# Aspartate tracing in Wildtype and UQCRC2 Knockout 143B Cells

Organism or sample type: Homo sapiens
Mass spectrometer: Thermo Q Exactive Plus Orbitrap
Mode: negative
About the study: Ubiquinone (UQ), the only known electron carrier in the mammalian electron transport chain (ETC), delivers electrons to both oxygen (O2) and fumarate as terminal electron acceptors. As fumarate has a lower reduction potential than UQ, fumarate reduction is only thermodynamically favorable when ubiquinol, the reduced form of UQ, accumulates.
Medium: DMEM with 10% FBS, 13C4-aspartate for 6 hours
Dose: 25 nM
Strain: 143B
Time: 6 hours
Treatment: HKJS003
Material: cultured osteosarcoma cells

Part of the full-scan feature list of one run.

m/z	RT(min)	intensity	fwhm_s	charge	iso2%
139.050	13.71	2.5e4	10	-	-
88.002	13.74	3.5e4	50	-	-
150.055	13.74	2.7e4	32	-	-
97.039	13.74	2.7e4	23	-	-
130.058	13.74	2.7e4	10	-	-
99.080	13.74	2.6e4	16	-	-
119.033	13.74	2.4e4	7	-	-
153.054	13.74	2.4e4	10	-	-
112.998	13.76	2.5e4	7	-	-
173.045	13.79	4.5e4	9	-	-
202.072	13.79	4.0e4	15	-	-
195.138	13.79	3.2e4	26	-	-
136.039	13.79	3.2e4	10	-	-
127.050	13.79	2.8e4	22	-	-
157.115	13.81	5.7e4	6	-	-
118.925	13.84	1.4e5	10	-	-
74.992	13.84	1.4e5	169	1	-
157.128	13.84	5.7e4	9	-	-
214.070	13.84	4.6e4	29	-	-
141.054	13.84	4.1e4	378	-	-
91.930	13.84	3.5e4	64	-	-
181.086	13.84	3.4e4	58	-	-
197.154	13.84	3.2e4	34	-	-
177.902	13.84	3.1e4	12	-	-
157.129	13.86	6.4e4	42	-	-
113.034	13.86	3.0e4	77	-	-
119.033	13.86	2.6e4	13	-	-
140.034	13.86	2.5e4	6	-	-
131.034	13.89	5.8e4	6	-	-
90.922	13.89	3.6e4	69	-	-
149.045	13.89	3.5e4	13	-	-
211.133	13.91	4.0e4	147	-	-
87.044	13.93	1.7e5	12	-	-
186.157	13.93	2.6e4	13	-	-
99.080	13.93	2.4e4	7	-	-
164.107	13.96	2.5e4	7	-	-
131.035	13.98	1.2e5	6	-	-
158.046	13.98	2.9e4	9	-	-
183.066	13.98	2.8e4	25	-	-
91.029	14.01	1.1e5	38	-	-
216.088	14.01	3.6e4	9	-	-
93.008	14.01	3.4e4	9	-	-
198.917	14.01	3.2e4	9	-	-
146.035	14.01	2.8e4	7	-	-
115.002	14.06	3.0e4	23	-	-
143.034	14.06	2.8e4	7	-	-
156.138	14.08	2.5e4	9	-	-
112.936	14.10	2.0e5	19	-	-
157.113	14.10	3.0e4	6	-	-
133.064	14.10	2.9e4	19	-	-
105.018	14.10	2.7e4	25	-	-
150.055	14.10	2.4e4	7	-	-
108.020	14.13	3.0e4	10	-	-
94.036	14.18	1.9e5	50	-	-
157.131	14.18	5.1e4	6	-	-
156.102	14.18	3.9e4	70	-	-
216.915	14.18	2.7e4	28	-	-
131.035	14.20	1.8e5	6	-	-
95.024	14.20	1.1e5	16	-	-
151.050	14.20	4.1e4	10	-	-
127.050	14.20	3.9e4	26	-	-
138.030	14.20	3.9e4	10	-	-
99.007	14.20	3.5e4	63	-	-
184.097	14.20	3.2e4	51	-	-
116.932	14.20	3.0e4	7	-	-
125.034	14.23	7.6e4	26	-	-
116.024	14.23	5.5e4	15	-	-
96.055	14.23	2.9e4	13	-	-
158.035	14.23	2.4e4	6	-	-
157.130	14.25	6.6e4	9	-	-
88.002	14.25	3.8e4	10	-	-
159.892	14.25	3.2e4	42	-	-
97.064	14.25	2.4e4	7	-	-
119.033	14.25	2.4e4	6	-	-
97.039	14.27	5.8e4	15	-	-
157.114	14.27	5.8e4	7	-	-
123.019	14.27	4.4e4	7	-	-
179.056	14.27	4.3e4	19	-	-
105.018	14.27	3.6e4	7	-	-
109.028	14.27	3.4e4	88	-	-
74.992	14.30	1.5e5	109	-	-
127.013	14.30	4.4e4	31	-	-
144.065	14.32	3.8e4	162	-	-
144.073	14.32	2.4e4	12	-	-
134.035	14.35	2.4e5	15	-	-
98.023	14.35	2.4e5	79	-	-
121.051	14.35	2.3e5	16	-	-
131.035	14.35	2.3e5	10	-	-
136.050	14.35	2.3e5	15	-	-
120.055	14.35	2.2e5	16	-	-
157.051	14.35	2.0e5	16	-	-
87.044	14.35	1.9e5	57	-	-
130.040	14.35	1.9e5	16	-	-
163.061	14.35	1.8e5	16	-	-
105.044	14.35	1.8e5	18	-	-
118.040	14.35	1.8e5	16	-	-
92.024	14.35	1.6e5	16	-	-
175.061	14.35	1.5e5	15	-	-
107.024	14.35	1.5e5	15	-	-
133.051	14.35	1.4e5	16	-	-
187.061	14.35	1.4e5	13	-	-
147.066	14.35	1.4e5	15	-	-
150.066	14.35	1.4e5	16	-	-
162.066	14.35	1.2e5	16	-	-
189.077	14.35	1.2e5	15	-	-
124.050	14.35	1.2e5	15	-	-
144.055	14.35	1.1e5	15	-	-
177.077	14.35	1.1e5	15	-	-
123.055	14.35	1.0e5	26	-	-
119.024	14.35	1.0e5	13	-	-
202.072	14.35	1.0e5	6	-	-
186.077	14.35	1.0e5	15	-	-
108.019	14.35	9.8e4	15	-	-
160.050	14.35	9.4e4	15	-	-
146.035	14.35	9.3e4	13	-	-
149.046	14.35	9.2e4	15	-	-
173.046	14.35	9.0e4	13	-	-
110.034	14.35	8.9e4	15	-	-
82.040	14.35	8.7e4	26	-	-
172.062	14.35	8.4e4	13	-	-
198.077	14.35	8.3e4	13	-	-
81.044	14.35	8.2e4	19	-	-
93.008	14.35	7.9e4	13	-	-
146.071	14.35	7.6e4	15	-	-
190.072	14.35	7.6e4	12	-	-
164.045	14.35	7.6e4	15	-	-
133.039	14.35	7.4e4	15	-	-
201.077	14.35	7.1e4	15	-	-
158.046	14.35	6.5e4	6	-	-
216.088	14.35	6.3e4	13	-	-
166.061	14.35	5.8e4	18	-	-
178.061	14.35	5.8e4	4	-	-
188.057	14.35	5.5e4	12	-	-
120.019	14.35	5.1e4	13	-	-
228.088	14.35	5.0e4	4	-	-
184.061	14.35	4.9e4	15	-	-
214.071	14.35	4.9e4	31	-	-
138.066	14.35	4.7e4	13	-	-
161.082	14.35	4.7e4	12	-	-
113.034	14.35	4.6e4	25	-	-
183.066	14.35	4.5e4	16	-	-
225.088	14.35	4.5e4	6	-	-
205.072	14.35	4.3e4	15	-	-
210.077	14.35	4.2e4	15	-	-
134.071	14.35	4.0e4	7	-	-
174.077	14.35	3.8e4	12	-	-
239.104	14.35	3.7e4	4	-	-
255.100	14.35	3.7e4	9	-	-
133.086	14.35	3.4e4	12	-	-
140.045	14.35	3.3e4	9	-	-
226.072	14.35	3.3e4	4	-	-
232.083	14.35	3.2e4	4	-	-
241.084	14.35	3.0e4	6	-	-
224.093	14.35	2.7e4	4	-	-
154.061	14.35	2.6e4	6	-	-
242.104	14.35	2.4e4	6	-	-
243.099	14.35	2.4e4	7	-	-
230.104	14.35	2.3e4	7	-	-
174.066	14.37	4.6e4	12	-	-
150.001	14.37	4.0e4	47	-	-
211.169	14.37	2.4e4	10	-	-
157.115	14.40	6.6e4	10	-	-
140.070	14.40	3.7e4	28	-	-
168.910	14.42	3.5e4	38	-	-
152.070	14.42	3.3e4	66	-	-
120.971	14.42	2.9e4	35	-	-
156.102	14.42	2.8e4	32	-	-
237.134	14.42	2.7e4	7	-	-
118.925	14.44	1.5e5	53	-	-
123.080	14.44	3.2e4	54	-	-
197.154	14.44	3.0e4	7	-	-
224.915	14.44	2.6e4	4	-	-
76.990	14.44	2.6e4	13	-	-
159.892	14.44	2.4e4	7	-	-
122.966	14.47	3.1e4	41	-	-
154.061	14.47	2.8e4	9	-	-
186.157	14.47	2.5e4	26	-	-
156.138	14.47	2.4e4	7	-	-
146.045	14.47	2.4e4	7	-	-
93.008	14.49	5.9e4	6	-	-
133.039	14.49	5.1e4	7	-	-
191.056	14.49	3.9e4	6	-	-
136.995	14.49	2.9e4	41	-	-
199.061	14.49	2.4e4	6	-	-
131.035	14.52	2.1e5	7	-	-
147.066	14.52	1.3e5	7	-	-
149.046	14.52	1.1e5	7	-	-
137.034	14.52	1.1e5	9	-	-
108.019	14.52	9.7e4	7	-	-
177.077	14.52	8.4e4	7	-	-
172.062	14.52	7.5e4	6	-	-
190.072	14.52	6.7e4	6	-	-
202.072	14.52	6.6e4	6	-	-
138.066	14.52	6.2e4	7	-	-
116.024	14.52	5.8e4	7	-	-
135.055	14.52	5.8e4	7	-	-
146.071	14.52	5.8e4	7	-	-
198.077	14.52	5.8e4	7	-	-
152.045	14.52	5.7e4	7	-	-
216.088	14.52	5.6e4	6	-	-
